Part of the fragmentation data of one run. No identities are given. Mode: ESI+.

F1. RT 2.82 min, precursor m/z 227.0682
mz,intensity
86.055,633
87.058,57
114.037,144
115.039,26
126.033,29
154.087,59
155.091,84
181.011,26
182.068,280
183.013,34
183.073,37
199.086,179
200.087,37
227.068,999

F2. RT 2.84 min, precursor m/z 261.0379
mz,intensity
86.055,368
91.010,77
114.036,65
120.023,883
121.027,137
136.011,68
155.010,58
188.057,182
205.996,63
216.035,98
220.006,84
233.057,254
234.060,65
261.037,999

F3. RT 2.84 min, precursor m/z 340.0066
mz,intensity
106.998,91
116.011,68
167.972,120
177.012,44
178.035,48
186.998,50
194.027,77
206.030,46
212.016,104
217.990,59
234.013,737
235.017,98
323.012,58
340.008,999

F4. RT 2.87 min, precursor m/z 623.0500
mz,intensity
86.054,42
120.023,46
156.028,53
183.062,37
212.003,247
229.047,999
230.051,126
281.018,170
309.000,111
395.007,151
423.029,42
440.046,177
606.030,252
607.033,81

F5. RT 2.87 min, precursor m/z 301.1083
mz,intensity
84.040,452
85.044,45
86.056,55
101.060,36
129.041,638
130.025,314
130.044,79
132.037,75
147.043,299
148.046,40
172.086,37
238.102,146
283.104,77
301.108,999

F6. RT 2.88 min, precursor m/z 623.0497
mz,intensity
86.053,33
167.001,36
212.004,204
229.048,999
230.051,127
281.018,180
282.021,35
309.000,76
395.009,157
440.046,128
441.047,34
606.032,195
607.035,81
623.047,49

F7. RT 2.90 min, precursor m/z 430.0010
mz,intensity
104.004,21
173.976,225
174.973,25
180.018,36
183.065,23
201.958,65
229.048,999
230.049,91
270.988,33
298.967,189
299.965,23
327.020,27
382.018,38
429.996,27

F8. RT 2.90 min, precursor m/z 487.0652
mz,intensity
86.055,82
105.020,101
132.019,552
188.056,641
189.060,116
215.039,999
216.044,153
229.024,139
245.050,243
273.034,404
274.032,85
374.034,461
375.034,142
487.065,639

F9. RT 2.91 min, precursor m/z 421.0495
mz,intensity
136.036,21
151.052,558
152.054,62
169.056,27
179.035,95
207.016,999
208.020,99
215.040,679
216.043,64
244.994,24

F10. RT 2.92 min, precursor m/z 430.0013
mz,intensity
86.053,75
173.977,214
180.020,286
201.959,149
229.049,999
230.049,230
256.990,75
270.991,87
285.013,77
298.964,244
299.037,182
327.024,303
412.004,90
429.998,145

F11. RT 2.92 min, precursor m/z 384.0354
mz,intensity
84.041,225
86.055,912
126.031,372
141.998,188
144.012,235
154.014,610
169.999,174
177.054,194
215.041,905
239.026,583
239.062,275
267.010,999
268.014,238
382.009,221

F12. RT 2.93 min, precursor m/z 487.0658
mz,intensity
86.054,70
120.024,97
130.002,79
132.019,358
188.056,559
189.059,140
215.039,999
216.041,150
229.029,146
245.051,208
273.033,534
374.033,462
375.040,101
487.068,591

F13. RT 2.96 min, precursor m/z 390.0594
mz,intensity
120.024,237
130.004,82
131.010,50
132.019,357
133.022,79
188.056,988
189.058,137
231.044,85
245.053,215
273.033,428
274.034,76
277.026,999
278.030,180
390.060,766

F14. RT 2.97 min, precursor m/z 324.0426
mz,intensity
120.024,43
121.021,18
137.007,39
150.009,23
151.015,18
151.052,123
164.018,14
167.039,14
178.001,36
179.035,174
180.038,26
207.017,356
208.019,48
324.043,999

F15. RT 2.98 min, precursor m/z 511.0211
mz,intensity
130.005,323
131.008,35
227.014,542
228.016,91
229.049,181
230.052,22
254.996,999
255.998,165
282.977,443
283.981,77
379.985,75

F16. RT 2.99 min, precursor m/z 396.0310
mz,intensity
140.006,92
154.052,237
194.028,274
195.059,61
212.020,76
223.041,999
224.044,126
251.023,152
269.026,253
279.006,546
280.009,71
350.048,150
378.031,57
396.031,195

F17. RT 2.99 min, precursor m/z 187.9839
mz,intensity
115.996,36
117.033,33
118.010,999
119.013,30
142.004,29
143.982,28
160.003,207
161.009,38
187.983,291

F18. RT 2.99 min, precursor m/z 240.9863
mz,intensity
86.057,61
139.983,138
165.989,47
166.983,249
167.989,57
169.000,72
184.986,293
192.988,97
205.985,48
210.988,442
211.989,68
222.984,257
223.986,76
240.987,999

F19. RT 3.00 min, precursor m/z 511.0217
mz,intensity
130.005,258
131.008,30
227.014,454
228.017,72
229.049,160
254.996,999
255.999,168
282.978,451
283.981,79
379.986,72
380.990,24

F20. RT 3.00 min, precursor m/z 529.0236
mz,intensity
130.005,393
131.008,44
134.035,27
157.987,30
227.014,702
228.017,126
229.050,307
230.054,32
254.996,999
255.998,170
282.978,632
283.981,99
379.987,142
380.988,36

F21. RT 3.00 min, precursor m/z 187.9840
mz,intensity
118.010,999
119.012,69
130.007,66
141.991,75
145.010,66
145.993,96
160.005,175
164.073,99
171.997,60
187.984,123

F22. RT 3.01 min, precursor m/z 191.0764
mz,intensity
77.024,50
99.034,89
100.036,77
101.048,99
104.984,69
111.987,52
115.057,559
117.036,999
130.006,166
143.962,59
144.010,79
151.976,54
171.993,89
191.073,129

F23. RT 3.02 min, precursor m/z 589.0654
mz,intensity
150.980,206
151.965,46
162.975,107
183.991,173
219.012,178
229.050,201
236.031,374
245.001,59
264.013,304
265.016,46
318.995,50
326.058,999
327.061,166
346.981,60

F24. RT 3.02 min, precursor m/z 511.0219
mz,intensity
130.005,495
131.006,52
144.015,71
157.987,69
227.013,673
228.017,119
229.049,220
230.054,43
245.002,51
254.996,999
255.997,177
282.977,336
283.984,82
379.985,85

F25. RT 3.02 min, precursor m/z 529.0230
mz,intensity
86.056,67
130.006,440
134.033,53
144.015,63
155.011,62
157.988,54
227.015,796
228.016,78
229.049,304
254.996,999
255.998,137
282.979,639
283.981,141
379.987,142

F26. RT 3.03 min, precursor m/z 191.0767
mz,intensity
77.026,66
101.055,87
110.998,97
115.058,999
117.013,69
117.038,892
121.027,139
135.044,97
144.014,139
145.992,194
146.030,66
163.050,90
172.996,125
175.067,173

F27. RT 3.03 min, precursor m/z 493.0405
mz,intensity
124.019,72
194.028,999
195.031,129
215.041,85
223.042,550
224.044,76
251.024,96
269.027,128
279.007,720
280.009,92
348.033,203
376.015,266
447.056,143
493.041,160

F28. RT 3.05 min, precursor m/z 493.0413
mz,intensity
124.018,75
194.029,999
195.032,117
215.040,92
223.043,595
224.045,83
251.024,87
269.027,115
279.007,680
280.010,102
348.034,204
376.015,238
447.057,123
493.042,174

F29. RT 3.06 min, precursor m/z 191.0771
mz,intensity
77.023,146
97.057,36
99.034,36
115.058,999
116.061,52
117.036,131
173.075,41
191.077,72

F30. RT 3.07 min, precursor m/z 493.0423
mz,intensity
124.019,78
154.052,59
194.029,999
195.033,74
215.041,61
223.042,430
224.044,81
269.027,123
279.007,617
280.012,70
348.033,177
376.016,192
447.058,120
493.043,132

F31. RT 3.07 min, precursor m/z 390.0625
mz,intensity
86.056,52
120.025,109
130.005,45
132.020,211
188.058,723
189.061,91
231.045,43
245.054,207
246.058,40
273.036,358
274.038,60
277.029,999
278.032,143
390.062,611

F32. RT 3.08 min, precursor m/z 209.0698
mz,intensity
86.057,105
98.015,99
114.038,131
115.060,150
121.024,52
134.026,67
135.031,67
138.076,44
153.031,316
166.982,58
174.028,52
179.073,68
191.070,165
209.071,999

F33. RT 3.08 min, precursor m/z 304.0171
mz,intensity
103.006,120
170.988,179
186.009,156
188.058,166
198.001,144
229.977,977
230.050,144
230.979,219
234.040,317
258.029,331
286.015,999
287.020,160
301.980,144
304.019,684

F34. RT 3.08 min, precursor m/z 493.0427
mz,intensity
86.057,211
116.017,136
194.030,999
195.030,159
215.041,175
223.043,887
229.051,372
251.028,133
279.008,898
280.012,244
348.035,501
376.017,317
447.055,245
493.041,253

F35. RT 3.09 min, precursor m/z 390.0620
mz,intensity
86.056,71
120.024,209
130.004,81
132.020,258
188.058,901
189.061,69
231.048,57
245.053,159
255.031,47
273.037,431
274.041,61
277.029,999
278.032,150
390.063,675

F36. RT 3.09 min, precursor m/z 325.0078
mz,intensity
107.996,42
116.017,201
120.026,437
130.005,77
132.020,284
178.005,999
179.008,107
179.035,55
184.050,37
222.025,46
276.045,170
277.049,32
322.999,32
325.006,153

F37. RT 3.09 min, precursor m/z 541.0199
mz,intensity
86.057,141
152.001,281
154.053,306
180.020,794
182.035,146
195.061,214
223.044,999
229.050,281
251.026,890
252.026,159
279.007,750
280.013,194
325.009,154
541.018,250

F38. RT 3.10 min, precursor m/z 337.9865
mz,intensity
127.991,51
130.005,108
131.011,50
145.993,52
222.027,95
259.990,50
268.013,190
273.998,421
275.002,66
292.003,95
304.968,75
319.984,999
320.988,184
337.985,296

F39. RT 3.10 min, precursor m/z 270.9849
mz,intensity
115.002,68
130.006,91
142.001,114
143.006,47
144.017,54
157.987,48
158.014,54
168.997,106
179.996,70
206.999,60
225.001,82
244.993,63
252.983,130
270.985,999

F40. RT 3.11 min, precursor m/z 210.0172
mz,intensity
80.011,200
86.057,82
94.022,54
96.000,60
107.994,164
122.001,51
136.049,394
153.033,114
164.031,584
165.037,61
182.034,999
183.038,57
183.066,41
192.051,97

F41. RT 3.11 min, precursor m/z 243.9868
mz,intensity
86.056,351
107.000,226
120.022,145
143.021,155
154.006,326
164.027,151
170.018,790
171.021,258
198.001,921
198.061,290
199.004,155
216.003,999
216.999,232
217.994,168

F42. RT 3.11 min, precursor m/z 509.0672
mz,intensity
86.058,78
116.017,97
120.029,63
130.000,37
156.030,43
183.068,49
227.014,51
229.049,160
281.022,999
282.025,91
326.063,145
327.062,34
390.951,141
394.055,62

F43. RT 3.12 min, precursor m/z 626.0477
mz,intensity
116.017,165
159.978,133
177.980,594
183.066,415
205.963,448
211.049,669
273.011,999
274.013,154
300.994,611
326.060,970
327.063,160
398.003,786
399.006,198
511.036,214

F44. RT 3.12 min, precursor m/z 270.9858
mz,intensity
115.000,98
130.006,133
141.999,165
143.004,68
144.013,74
157.988,137
158.991,61
169.000,55
179.998,84
225.000,99
227.998,137
245.000,84
252.981,79
270.986,999

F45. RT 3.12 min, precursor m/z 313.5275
mz,intensity
86.057,192
116.017,860
159.977,163
177.981,835
178.982,66
183.067,67
187.960,89
204.979,54
205.964,455
216.973,55
273.012,999
274.014,193
300.994,651
301.998,103

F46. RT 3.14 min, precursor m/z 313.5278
mz,intensity
86.057,206
116.018,898
131.994,78
159.978,185
177.980,855
178.982,87
186.016,60
187.960,134
205.963,587
206.966,67
273.012,999
274.014,151
300.994,663
301.994,100

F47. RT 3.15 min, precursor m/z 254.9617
mz,intensity
152.976,20
153.995,272
154.991,24
178.983,22
180.995,614
181.981,58
181.995,68
195.026,33
208.977,251
209.981,40
226.979,883
227.982,156
236.959,115
254.962,999

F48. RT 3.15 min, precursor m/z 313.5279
mz,intensity
86.057,203
116.018,846
131.996,78
159.978,143
177.981,740
178.982,84
183.067,99
187.960,77
205.963,495
206.966,62
273.012,999
274.015,168
300.995,660
301.997,74

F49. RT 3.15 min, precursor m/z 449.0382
mz,intensity
116.015,60
120.027,80
122.998,79
144.013,59
169.057,77
179.037,642
180.039,105
207.017,61
215.042,999
216.045,121
221.030,64
235.002,705
235.041,80
236.006,76

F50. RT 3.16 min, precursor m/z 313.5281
mz,intensity
86.056,222
116.018,815
131.993,64
159.976,113
177.980,668
178.982,56
183.066,55
187.960,106
200.076,139
205.963,442
273.012,999
274.012,141
300.996,558
301.999,121

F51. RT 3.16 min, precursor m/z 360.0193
mz,intensity
102.992,315
155.003,247
156.010,356
166.997,196
168.004,392
170.019,236
185.000,171
258.031,302
270.028,578
282.023,424
296.032,172
300.026,706
314.033,202
360.019,999

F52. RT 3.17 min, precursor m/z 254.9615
mz,intensity
109.053,68
140.005,91
153.998,121
167.041,89
180.993,537
195.026,162
208.020,73
208.051,94
208.975,158
226.980,661
227.985,119
236.024,71
236.958,126
254.962,999

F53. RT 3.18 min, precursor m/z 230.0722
mz,intensity
86.057,699
87.058,33
99.035,187
100.037,21
132.042,999
133.044,53
181.016,30
184.088,86
212.069,24
230.073,55

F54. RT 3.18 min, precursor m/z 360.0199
mz,intensity
102.992,310
155.003,202
156.010,324
166.998,161
168.006,220
202.031,157
258.033,294
270.027,550
282.022,475
296.033,188
300.024,665
314.036,183
324.016,148
360.020,999

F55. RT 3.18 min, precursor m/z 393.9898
mz,intensity
102.992,316
156.008,251
168.004,298
186.007,138
292.002,236
303.998,663
305.000,180
315.992,452
329.997,168
333.994,783
348.007,162
357.985,188
375.992,239
393.989,999

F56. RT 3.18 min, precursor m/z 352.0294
mz,intensity
84.005,32
96.037,23
122.999,107
137.044,23
179.038,629
180.040,49
194.031,36
207.020,34
235.003,999
236.005,99
352.029,495

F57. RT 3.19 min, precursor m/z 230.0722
mz,intensity
86.057,522
87.059,22
99.035,214
132.042,999
133.046,38
181.016,43
184.087,89
212.068,30
230.073,40

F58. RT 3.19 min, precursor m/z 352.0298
mz,intensity
84.006,41
122.999,113
124.005,24
137.009,21
137.045,44
179.038,666
180.040,53
194.031,57
195.033,23
207.019,39
235.003,999
236.007,130
307.063,45
352.030,489

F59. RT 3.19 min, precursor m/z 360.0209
mz,intensity
102.993,257
148.010,261
154.999,182
156.012,215
168.006,287
202.034,471
213.992,211
223.080,288
244.020,287
270.028,655
282.023,370
296.035,149
300.026,808
360.021,999

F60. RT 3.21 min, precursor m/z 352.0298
mz,intensity
84.004,45
123.000,67
137.044,41
149.003,29
179.038,448
193.048,59
194.029,130
235.003,999
236.004,141
279.079,48
306.017,60
307.068,75
334.008,40
352.029,560

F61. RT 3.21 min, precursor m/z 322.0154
mz,intensity
134.994,96
135.030,98
161.993,158
163.051,162
208.053,134
218.032,999
219.034,103
244.999,88
274.033,910
274.068,349
275.034,145
275.070,134
320.053,78
322.015,748

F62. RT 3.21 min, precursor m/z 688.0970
mz,intensity
147.011,91
193.083,191
221.067,283
229.053,172
244.021,566
249.049,999
250.051,188
250.991,118
326.061,364
327.062,67
336.044,99
364.025,96
440.053,685
441.058,156

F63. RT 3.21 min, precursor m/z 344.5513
mz,intensity
84.006,132
129.991,208
147.009,291
153.033,394
193.082,255
209.052,238
221.066,448
222.069,121
227.003,279
229.054,136
234.040,141
244.021,376
249.048,999
343.010,147

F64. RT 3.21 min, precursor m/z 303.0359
mz,intensity
108.000,118
129.006,110
129.992,477
132.022,227
143.003,181
145.995,409
147.005,190
159.020,400
187.987,999
188.993,110
205.007,499
206.016,121
257.050,217
274.067,149

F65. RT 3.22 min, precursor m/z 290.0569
mz,intensity
137.007,15
148.021,25
164.008,15
167.978,29
176.003,38
203.985,47
204.993,46
205.997,11
247.021,34
248.028,337
249.033,35
262.074,16
288.040,12
290.057,999

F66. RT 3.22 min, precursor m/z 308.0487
mz,intensity
118.995,73
119.992,28
122.989,132
127.053,76
136.015,999
137.019,77
146.977,46
164.981,373
182.000,835
183.004,87
192.053,59
202.937,212
219.891,126
260.899,94

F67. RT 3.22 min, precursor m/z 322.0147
mz,intensity
91.013,46
120.026,59
134.993,43
161.994,178
163.046,47
166.012,41
194.010,39
218.032,621
219.040,46
246.048,83
274.034,706
274.071,100
275.036,77
322.014,999

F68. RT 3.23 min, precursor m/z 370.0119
mz,intensity
130.007,171
144.017,68
157.989,77
169.001,144
180.000,131
181.000,54
182.004,53
207.000,106
207.983,62
225.001,569
226.005,72
241.047,67
252.986,167
370.012,999

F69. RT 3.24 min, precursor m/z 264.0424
mz,intensity
99.036,113
120.027,999
121.029,79
130.007,31
130.991,29
166.012,767
167.015,66

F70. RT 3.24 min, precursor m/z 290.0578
mz,intensity
110.022,27
116.018,34
148.021,29
167.977,23
176.003,22
203.985,34
204.991,34
208.056,22
247.021,55
248.029,502
249.034,73
262.072,31
288.042,70
290.058,999

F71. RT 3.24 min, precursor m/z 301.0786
mz,intensity
83.024,81
84.006,275
85.062,54
101.023,111
102.009,54
129.008,193
129.991,999
130.019,63
147.009,596
155.073,167
172.092,153
255.036,54
285.997,63
301.077,83

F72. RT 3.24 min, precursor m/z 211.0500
mz,intensity
86.057,244
93.003,25
98.016,37
99.021,25
114.042,98
138.068,110
142.001,27
147.026,27
154.003,69
155.087,23
180.003,24
183.069,56
209.076,25
211.050,999

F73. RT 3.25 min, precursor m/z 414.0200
mz,intensity
130.006,353
144.016,134
168.008,145
169.002,296
172.057,124
182.037,270
183.032,133
187.987,328
214.986,166
298.993,153
340.053,104
368.034,182
386.037,441
414.019,999

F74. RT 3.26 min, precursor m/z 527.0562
mz,intensity
144.999,26
171.998,127
184.965,33
199.982,999
200.985,125
229.053,235
271.023,385
272.029,53
299.007,447
300.009,86

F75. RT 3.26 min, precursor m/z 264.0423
mz,intensity
99.034,146
103.004,24
120.026,938
121.031,54
130.008,29
130.993,23
157.070,23
166.012,999
167.014,102
218.062,38
219.056,24
264.046,21

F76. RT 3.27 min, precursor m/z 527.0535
mz,intensity
144.017,30
145.001,26
171.999,129
184.965,28
199.982,999
200.985,111
229.053,228
230.055,26
271.024,350
272.026,66
299.007,502
300.009,89

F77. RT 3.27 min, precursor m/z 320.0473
mz,intensity
74.992,66
116.019,136
148.961,85
165.980,999
180.095,75
191.990,135
210.093,150
219.973,71
256.077,787
257.081,124
287.026,131
288.030,59
315.009,98
320.049,110

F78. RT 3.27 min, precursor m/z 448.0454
mz,intensity
86.058,70
120.026,999
121.029,57
130.008,82
142.003,76
156.013,52
156.031,64
168.005,75
169.001,143
187.987,102
206.026,74
216.007,84
374.021,52
420.010,130

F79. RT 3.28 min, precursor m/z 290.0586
mz,intensity
110.022,40
116.020,29
137.013,23
143.981,371
144.982,48
191.021,19
194.044,44
206.038,20
219.002,24
234.020,289
235.022,37
251.037,37
288.045,24
290.058,999

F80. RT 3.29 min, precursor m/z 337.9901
mz,intensity
130.007,91
143.981,53
145.996,87
222.031,58
246.020,84
259.992,78
268.015,132
274.002,354
275.005,82
292.004,92
304.970,77
319.988,999
320.991,222
337.991,194

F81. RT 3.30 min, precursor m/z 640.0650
mz,intensity
116.019,168
173.989,140
183.068,404
191.992,619
211.052,531
219.975,468
287.024,999
288.027,150
315.007,559
326.064,840
360.033,329
412.017,620
413.018,141
525.051,173

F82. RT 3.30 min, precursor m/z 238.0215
mz,intensity
152.035,55
176.028,42
177.989,36
189.983,47
190.040,30
194.015,67
198.025,132
203.993,47
206.010,66
211.976,64
220.017,47
221.020,38
223.006,39
238.021,999

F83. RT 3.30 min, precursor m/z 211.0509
mz,intensity
86.057,196
98.016,77
115.005,93
138.065,75
139.989,69
154.006,105
166.983,89
167.995,149
169.000,596
170.004,64
183.069,89
192.990,547
193.991,83
211.052,999

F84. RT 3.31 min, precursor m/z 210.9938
mz,intensity
86.058,27
98.013,9
115.002,11
139.984,13
166.984,13
167.994,11
169.001,171
170.003,15
183.065,10
184.988,23
191.982,21
192.991,131
193.994,24
210.994,999

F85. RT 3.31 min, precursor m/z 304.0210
mz,intensity
119.020,76
156.012,73
170.993,146
181.092,65
186.010,73
188.061,112
229.980,999
230.983,128
234.043,73
258.035,52
286.019,417
287.019,66
302.053,61
304.020,153

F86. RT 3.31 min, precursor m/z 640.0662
mz,intensity
116.018,181
154.055,232
183.069,428
191.993,741
211.052,550
219.975,503
229.054,148
287.024,999
288.028,154
315.007,487
326.064,812
327.068,149
360.034,570
412.018,609

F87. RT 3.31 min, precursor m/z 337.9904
mz,intensity
116.017,134
120.027,116
130.008,177
143.980,262
152.040,164
178.048,146
216.993,143
268.017,205
274.002,484
297.046,164
304.972,171
319.988,999
320.988,193
337.990,322

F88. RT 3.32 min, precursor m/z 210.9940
mz,intensity
86.056,25
114.041,11
115.002,11
138.067,10
139.988,18
166.986,41
167.994,20
169.001,161
170.004,20
184.987,22
191.983,20
192.991,142
193.993,20
210.994,999

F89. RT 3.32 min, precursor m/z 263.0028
mz,intensity
118.012,93
127.991,51
145.995,999
146.997,93
205.992,30
215.985,36
216.996,84
218.000,38
218.993,125
220.002,31
235.018,301
236.024,44
245.982,134
263.004,45

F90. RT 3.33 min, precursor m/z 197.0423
mz,intensity
81.032,39
98.015,162
100.032,26
108.020,109
122.005,25
124.056,85
142.078,22
142.096,24
150.046,42
154.005,151
169.025,27
169.057,151
170.035,27
197.042,999

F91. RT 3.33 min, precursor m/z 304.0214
mz,intensity
130.005,158
136.015,83
170.993,185
188.062,180
212.018,125
213.017,89
229.979,999
234.044,110
258.001,132
258.038,114
286.020,594
302.024,142
302.049,228
304.024,117

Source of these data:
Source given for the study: Escherichia coli
Mass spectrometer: maXis 4G
Material: culture supernatant
Extract: solid-phase extraction, methanol eluate
Medium: tryptic soy broth
Dataset: AMG Bloom Attack
Repository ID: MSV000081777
